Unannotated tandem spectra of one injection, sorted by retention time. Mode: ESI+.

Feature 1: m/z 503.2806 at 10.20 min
dominant (>50%): 503.2859
minor (5-20%): 127.0370,185.0974,202.0916,280.7379,361.1389,384.1669,399.2323,401.0554,415.2322,437.1956,455.1578,457.2701,458.2801,464.9786,501.3352
trace (<5%): 461.0739,500.4438,500.5847,501.3824

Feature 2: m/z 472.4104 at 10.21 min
dominant (>50%): 404.1768,472.4088
major (20-50%): 132.0887,138.0042,159.1191,166.0357,204.0387,230.2352,253.1322,255.2200,334.9511,371.0697,410.1591,467.0352,470.3166

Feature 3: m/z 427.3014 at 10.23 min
dominant (>50%): 427.2998
minor (5-20%): 151.0738,167.0714,207.0901,251.1253,384.7143,424.9447,425.2396,425.3758

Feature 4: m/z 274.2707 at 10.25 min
dominant (>50%): 173.1046,230.1262
major (20-50%): 119.0858

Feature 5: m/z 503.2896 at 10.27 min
dominant (>50%): 457.2769,501.3508
major (20-50%): 500.3608,501.3981
minor (5-20%): 165.0907,168.0719,307.2734,311.1901,344.1795,357.2414,415.2014,438.2032,458.2793,496.3125,501.2971

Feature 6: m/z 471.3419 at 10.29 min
dominant (>50%): 195.1188,292.9736,336.9891,395.3525,425.3169,429.2368,469.2558,469.3253

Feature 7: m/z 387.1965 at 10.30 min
dominant (>50%): 387.1949
major (20-50%): 385.2607
minor (5-20%): 303.6981,341.1890,385.2972
trace (<5%): 82.9371,137.0644,170.9645,339.3494,341.0926,342.2024,371.1583

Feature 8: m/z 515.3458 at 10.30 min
dominant (>50%): 189.1625,192.1458,274.2469,274.2760,283.2589,307.2330,411.2759,412.2729,474.2832,505.5639,512.2636,512.4395,512.4985,513.2714,513.3389,513.3967,513.4438,513.5088

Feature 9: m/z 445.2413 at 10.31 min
dominant (>50%): 445.2405
minor (5-20%): 443.2946,443.3308
trace (<5%): 107.9675,147.1141,215.1080,220.2099,332.1830,341.1937,363.1718,399.2430,403.0740,443.2077

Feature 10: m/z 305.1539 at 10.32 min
dominant (>50%): 305.1557
minor (5-20%): 94.0668,245.0281,246.0832,303.3167
trace (<5%): 303.1459

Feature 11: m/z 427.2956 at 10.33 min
dominant (>50%): 161.0907,196.1002,225.0424,229.0453,247.1495,255.1333,381.2972,386.9836,408.3181,425.2133,425.2940,425.5000

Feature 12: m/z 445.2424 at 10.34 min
dominant (>50%): 445.2407
minor (5-20%): 375.1635,399.2321,443.2537,443.2995,443.3295
trace (<5%): 179.1781,199.1150,219.0983,272.9819,341.1821,405.2749,407.7843,430.4151

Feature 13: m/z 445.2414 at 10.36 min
dominant (>50%): 445.2393
major (20-50%): 399.2353,443.2965
minor (5-20%): 158.9698,442.1355,443.3332
trace (<5%): 250.1288,285.1452,305.1680,341.1972,376.9266,379.2736,380.9934

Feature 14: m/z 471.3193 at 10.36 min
dominant (>50%): 90.9790,248.2391,348.0825,355.0329,468.8409,469.2800,469.3357
major (20-50%): 177.1099,353.1463,369.2176,408.9666,468.4290,469.1968

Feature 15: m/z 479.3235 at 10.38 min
dominant (>50%): 479.3235
minor (5-20%): 89.0591,241.1526,267.1721,309.1064,311.1368,366.1819,465.3188,477.4103,477.4590
trace (<5%): 223.1103,466.3621,477.2625

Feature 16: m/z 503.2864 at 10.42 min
dominant (>50%): 503.2844
major (20-50%): 501.3299
minor (5-20%): 101.0724,171.1163,336.9872,341.1986,407.8186,415.2222,437.1893,457.2750,458.2816,499.3716,500.3525,501.4535
trace (<5%): 201.1255,218.9961,222.9325,269.0601,275.0001,300.1465,339.2938,446.4011,447.2653,459.2790,500.2699

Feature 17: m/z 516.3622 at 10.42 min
dominant (>50%): 516.3558
minor (5-20%): 80.9462,197.1179,218.9244,242.2522,424.7774,452.9545,468.3825,469.3129,477.2923,479.3178,513.2361,513.3763,514.2169,514.4240

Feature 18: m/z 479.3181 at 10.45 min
dominant (>50%): 479.3240
major (20-50%): 311.1273
minor (5-20%): 80.9467,98.9856,116.1077,124.9357,149.1302,155.0101,218.8952,220.9991,253.0979,311.2884,312.1318,393.1657,399.0053,411.0275,476.4297,477.3027,477.3329
trace (<5%): 269.1755

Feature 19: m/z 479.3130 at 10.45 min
dominant (>50%): 311.1328,476.3078
major (20-50%): 124.9356,125.0960,163.0061,203.1830,226.9635,240.2374,299.1939,440.8080
minor (5-20%): 240.9654,242.2456,311.9964,337.2397,421.2480,431.0309,477.1428

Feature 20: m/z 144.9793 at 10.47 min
dominant (>50%): 121.9656
major (20-50%): 131.9609,144.9811

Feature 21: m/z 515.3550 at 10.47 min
dominant (>50%): 515.3559
minor (5-20%): 131.0677,171.1362,381.3005,512.5060,513.0707,513.3566,513.5010
trace (<5%): 101.0942,177.1167,284.2742,355.1957,511.8563,513.1279

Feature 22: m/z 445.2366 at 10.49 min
dominant (>50%): 443.3019,443.3328
major (20-50%): 179.1440,400.2406,442.3413
minor (5-20%): 173.0729,207.0972,316.9591,341.1965,387.1988,399.2619,443.3947,443.7362

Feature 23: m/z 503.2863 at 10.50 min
dominant (>50%): 503.2822
minor (5-20%): 82.9448,433.0237,457.2772,501.3377,501.4025
trace (<5%): 269.7864,271.1143,311.3010,333.1396,337.0296,341.1851,357.1849,405.2034,411.2723,424.9622,437.1978,445.2325,452.2284,455.1526,459.2001,488.4199,500.0077,500.3513,500.4778,500.9907,501.2811,501.4412

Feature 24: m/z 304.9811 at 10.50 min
dominant (>50%): 303.1101,303.1442,303.1863
major (20-50%): 118.0790,149.1153,302.9324,303.3050

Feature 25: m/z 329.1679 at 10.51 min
dominant (>50%): 90.9689,163.1095,219.1725,226.8751,253.9140,283.1494,327.3859

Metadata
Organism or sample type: Homo sapiens
Acquired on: maXis impact HD
Sample: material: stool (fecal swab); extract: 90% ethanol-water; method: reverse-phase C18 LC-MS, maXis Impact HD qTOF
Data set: American Gut Phase 1 - Metabolomics
Accession: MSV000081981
